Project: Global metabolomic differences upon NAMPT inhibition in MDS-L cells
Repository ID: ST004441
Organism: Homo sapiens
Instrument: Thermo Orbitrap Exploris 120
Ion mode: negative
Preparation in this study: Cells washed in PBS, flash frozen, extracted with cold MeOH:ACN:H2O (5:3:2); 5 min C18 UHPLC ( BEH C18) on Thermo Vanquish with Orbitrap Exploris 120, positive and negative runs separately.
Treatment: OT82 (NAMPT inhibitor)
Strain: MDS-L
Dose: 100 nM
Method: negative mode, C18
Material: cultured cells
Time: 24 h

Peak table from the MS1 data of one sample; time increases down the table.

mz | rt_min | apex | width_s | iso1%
253.093 | 1.92 | 1.3e5 | 8 | -
238.098 | 1.92 | 7.9e4 | 6 | -
223.046 | 1.92 | 6.8e4 | 2 | -
407.184 | 1.92 | 6.6e4 | 3 | -
137.061 | 1.92 | 3.3e4 | 5 | -
239.092 | 1.93 | 1.3e5 | 2 | -
237.062 | 1.93 | 1.1e5 | 2 | -
299.186 | 1.93 | 1.1e5 | 3 | -
415.161 | 1.93 | 6.7e4 | 9 | -
99.020 | 1.93 | 5.6e4 | 4 | -
162.931 | 1.93 | 3.7e4 | 1 | -
94.925 | 1.93 | 1.3e5 | 13 | -
429.213 | 1.93 | 1.2e5 | 12 | -
301.035 | 1.93 | 7.9e4 | 8 | -
87.045 | 1.93 | 7.3e4 | 76 | -
163.840 | 1.93 | 6.3e4 | 4 | -
528.310 | 1.93 | 5.9e4 | 2 | -
359.065 | 1.94 | 3.0e5 | 9 | -
347.171 | 1.94 | 1.4e5 | 6 | -
321.174 | 1.94 | 1.0e5 | 2 | -
144.046 | 1.94 | 9.0e4 | 3 | -
128.005 | 1.94 | 6.2e4 | 16 | -
163.041 | 1.94 | 6.1e4 | 8 | -
205.087 | 1.94 | 6.1e4 | 3 | -
225.150 | 1.94 | 5.4e4 | 3 | -
405.176 | 1.94 | 5.3e4 | 4 | -
487.219 | 1.94 | 5.2e4 | 2 | -
429.249 | 1.94 | 4.1e4 | 2 | -
283.104 | 1.94 | 3.6e5 | 9 | -
601.323 | 1.94 | 3.3e5 | 2 | 31
555.273 | 1.94 | 2.0e5 | 2 | -
323.169 | 1.94 | 1.8e5 | 2 | -
165.837 | 1.94 | 1.0e5 | 4 | -
183.013 | 1.94 | 8.0e4 | 4 | -
451.086 | 1.94 | 7.6e4 | 1 | -
427.197 | 1.94 | 7.4e4 | 8 | -
419.247 | 1.94 | 5.0e4 | 2 | -
379.156 | 1.95 | 4.4e5 | 2 | 24
369.127 | 1.95 | 3.8e5 | 2 | 16
277.144 | 1.95 | 1.6e5 | 2 | -
396.146 | 1.95 | 1.0e5 | 1 | -
447.143 | 1.95 | 1.0e5 | 1 | -
359.135 | 1.95 | 9.8e4 | 9 | -
411.094 | 1.95 | 9.7e4 | 2 | -
399.202 | 1.95 | 8.7e4 | 13 | -
177.056 | 1.95 | 6.6e4 | 4 | -
337.018 | 1.95 | 6.5e4 | 5 | -
397.187 | 1.95 | 6.5e4 | 12 | -
297.120 | 1.95 | 2.5e5 | 10 | -
138.020 | 1.95 | 2.2e5 | 3 | -
273.075 | 1.95 | 1.3e5 | 8 | -
335.021 | 1.95 | 1.1e5 | 5 | -
359.207 | 1.95 | 1.0e5 | 4 | -
369.155 | 1.95 | 9.3e4 | 8 | -
437.114 | 1.95 | 6.2e4 | 1 | -
471.260 | 1.95 | 5.5e4 | 1 | -
165.092 | 1.95 | 5.3e4 | 3 | -
117.020 | 1.95 | 4.1e4 | 3 | -
297.171 | 1.95 | 4.1e4 | 1 | -
363.166 | 1.95 | 4.0e4 | 1 | -
223.118 | 1.96 | 3.0e5 | 11 | 15
168.030 | 1.96 | 2.8e5 | 3 | -
339.145 | 1.96 | 1.8e5 | 4 | -
366.221 | 1.96 | 1.6e5 | 3 | -
357.192 | 1.96 | 1.3e5 | 15 | -
459.224 | 1.96 | 7.5e4 | 13 | -
118.933 | 1.96 | 6.8e4 | 2 | -
471.224 | 1.96 | 5.7e4 | 4 | -
121.944 | 1.96 | 4.9e4 | 8 | -
119.947 | 1.96 | 1.5e5 | 10 | -
271.192 | 1.96 | 1.2e5 | 4 | -
208.105 | 1.96 | 1.1e5 | 9 | -
135.044 | 1.96 | 6.3e4 | 7 | -
160.936 | 1.97 | 3.5e5 | 14 | -
169.087 | 1.97 | 1.3e5 | 5 | -
413.182 | 1.97 | 7.1e4 | 11 | -
134.035 | 1.97 | 7.0e4 | 4 | -
447.170 | 1.97 | 3.2e4 | 2 | -
142.020 | 1.97 | 1.6e5 | 25 | -
337.184 | 1.97 | 1.4e5 | 2 | -
277.181 | 1.97 | 8.4e4 | 2 | -
136.863 | 1.97 | 8.3e4 | 4 | -
371.084 | 1.97 | 6.2e4 | 8 | -
475.175 | 1.97 | 5.8e4 | 2 | -
475.255 | 1.97 | 5.7e4 | 5 | -
480.310 | 1.97 | 5.6e4 | 4 | -
393.172 | 1.97 | 4.3e5 | 2 | 16
383.143 | 1.97 | 3.0e5 | 2 | -
227.165 | 1.97 | 2.2e5 | 2 | -
478.294 | 1.97 | 1.7e5 | 3 | 26
461.159 | 1.97 | 8.3e4 | 4 | -
399.166 | 1.97 | 8.1e4 | 10 | -
337.166 | 1.97 | 5.3e4 | 3 | -
451.130 | 1.97 | 5.1e4 | 2 | -
441.253 | 1.98 | 4.4e5 | 2 | 24
323.190 | 1.98 | 4.3e5 | 1 | -
385.140 | 1.98 | 1.0e5 | 2 | -
295.086 | 1.98 | 8.8e4 | 9 | -
167.837 | 1.98 | 8.5e4 | 8 | -
410.162 | 1.98 | 8.2e4 | 2 | -
169.834 | 1.98 | 7.6e4 | 7 | -
509.289 | 1.98 | 7.2e4 | 2 | -
369.192 | 1.98 | 6.3e4 | 12 | -
323.150 | 1.98 | 5.7e4 | 6 | -
457.208 | 1.98 | 5.7e4 | 5 | -
301.202 | 1.98 | 5.3e4 | 4 | -
207.051 | 1.98 | 4.4e4 | 2 | -
362.109 | 1.98 | 4.3e4 | 4 | -
395.239 | 1.98 | 4.0e4 | 3 | -
211.095 | 1.98 | 2.6e5 | 2 | -
305.215 | 1.98 | 2.6e5 | 2 | -
225.111 | 1.98 | 2.2e5 | 2 | -
485.279 | 1.98 | 2.0e5 | 2 | 27
415.197 | 1.98 | 1.6e5 | 8 | -
415.234 | 1.98 | 1.1e5 | 6 | -
155.108 | 1.98 | 1.0e5 | 3 | -
355.176 | 1.98 | 9.8e4 | 10 | -
287.186 | 1.98 | 9.1e4 | 7 | -
529.304 | 1.98 | 8.3e4 | 2 | -
311.150 | 1.98 | 7.6e4 | 2 | -
281.139 | 1.98 | 7.1e4 | 11 | -
405.213 | 1.98 | 6.8e4 | 10 | -
473.239 | 1.98 | 6.2e4 | 13 | -
503.108 | 1.98 | 5.2e4 | 3 | -
425.110 | 1.98 | 4.8e4 | 2 | -
485.239 | 1.98 | 4.3e4 | 5 | -
405.249 | 1.98 | 3.2e4 | 3 | -
150.002 | 1.99 | 1.6e5 | 3 | -
473.403 | 1.99 | 1.1e5 | 2 | -
463.291 | 1.99 | 6.4e4 | 3 | -
449.276 | 1.99 | 6.3e4 | 1 | -
376.125 | 1.99 | 4.9e4 | 3 | -
521.119 | 1.99 | 4.3e4 | 5 | -
115.040 | 1.99 | 1.3e5 | 24 | -
136.863 | 1.99 | 9.4e4 | 1 | -
573.329 | 1.99 | 9.2e4 | 2 | -
275.114 | 1.99 | 4.6e4 | 3 | -
407.187 | 2.00 | 2.2e5 | 3 | -
653.302 | 2.00 | 1.3e5 | 2 | -
580.362 | 2.00 | 1.1e5 | 3 | -
197.118 | 2.00 | 6.5e4 | 2 | -
419.229 | 2.00 | 5.6e4 | 12 | -
403.234 | 2.00 | 5.1e4 | 10 | -
308.198 | 2.00 | 4.6e4 | 2 | -
599.320 | 2.00 | 3.4e5 | 1 | 34
366.222 | 2.00 | 2.5e5 | 3 | -
421.202 | 2.00 | 9.9e4 | 2 | -
441.213 | 2.00 | 5.8e4 | 4 | -
223.020 | 2.00 | 5.4e4 | 8 | -
132.900 | 2.00 | 5.2e4 | 3 | -
383.208 | 2.00 | 5.1e4 | 6 | -
373.241 | 2.00 | 5.0e4 | 8 | -
95.025 | 2.00 | 4.5e4 | 2 | -
409.236 | 2.00 | 4.3e4 | 2 | -
778.596 | 2.00 | 4.3e4 | 2 | -
397.158 | 2.01 | 1.4e5 | 2 | -
201.906 | 2.01 | 6.6e4 | 17 | -
128.005 | 2.01 | 5.2e4 | 3 | -
429.245 | 2.01 | 5.1e4 | 6 | -
221.082 | 2.01 | 5.0e4 | 4 | -
163.040 | 2.01 | 4.8e4 | 2 | -
358.250 | 2.01 | 4.5e4 | 2 | -
391.234 | 2.01 | 4.2e4 | 4 | -
669.297 | 2.01 | 1.3e5 | 2 | -
236.105 | 2.01 | 1.1e5 | 2 | -
329.153 | 2.01 | 1.1e5 | 2 | -
221.155 | 2.01 | 1.1e5 | 2 | -
452.278 | 2.01 | 1.0e5 | 3 | -
157.051 | 2.01 | 6.5e4 | 16 | -
461.239 | 2.01 | 5.8e4 | 14 | -
469.292 | 2.01 | 5.4e4 | 3 | -
435.242 | 2.01 | 5.4e4 | 5 | -
357.210 | 2.01 | 4.8e4 | 8 | -
319.176 | 2.01 | 3.9e4 | 5 | -
291.160 | 2.01 | 1.1e5 | 2 | -
497.129 | 2.01 | 1.1e5 | 10 | -
481.246 | 2.01 | 6.1e4 | 4 | -
156.912 | 2.01 | 6.1e4 | 9 | -
361.150 | 2.01 | 5.6e4 | 4 | -
499.126 | 2.01 | 4.6e4 | 4 | -
343.212 | 2.02 | 1.8e5 | 2 | -
136.863 | 2.02 | 1.3e5 | 2 | -
175.076 | 2.02 | 1.0e5 | 4 | -
435.252 | 2.02 | 8.8e4 | 2 | -
524.299 | 2.02 | 7.7e4 | 3 | -
545.263 | 2.02 | 4.7e4 | 3 | -
330.292 | 2.02 | 4.3e4 | 1 | -
390.140 | 2.02 | 4.1e4 | 4 | -
223.798 | 2.02 | 2.6e5 | 7 | -
165.056 | 2.02 | 2.3e5 | 2 | -
353.215 | 2.02 | 2.2e5 | 3 | 21
152.035 | 2.02 | 1.3e5 | 4 | -
387.239 | 2.02 | 9.3e4 | 2 | -
216.830 | 2.02 | 7.5e4 | 5 | -
193.062 | 2.02 | 6.3e4 | 2 | -
129.092 | 2.02 | 5.6e4 | 6 | -
199.098 | 2.02 | 4.9e4 | 11 | -
129.976 | 2.02 | 4.4e4 | 1 | -
321.211 | 2.03 | 3.3e5 | 2 | -
425.258 | 2.03 | 2.7e5 | 2 | -
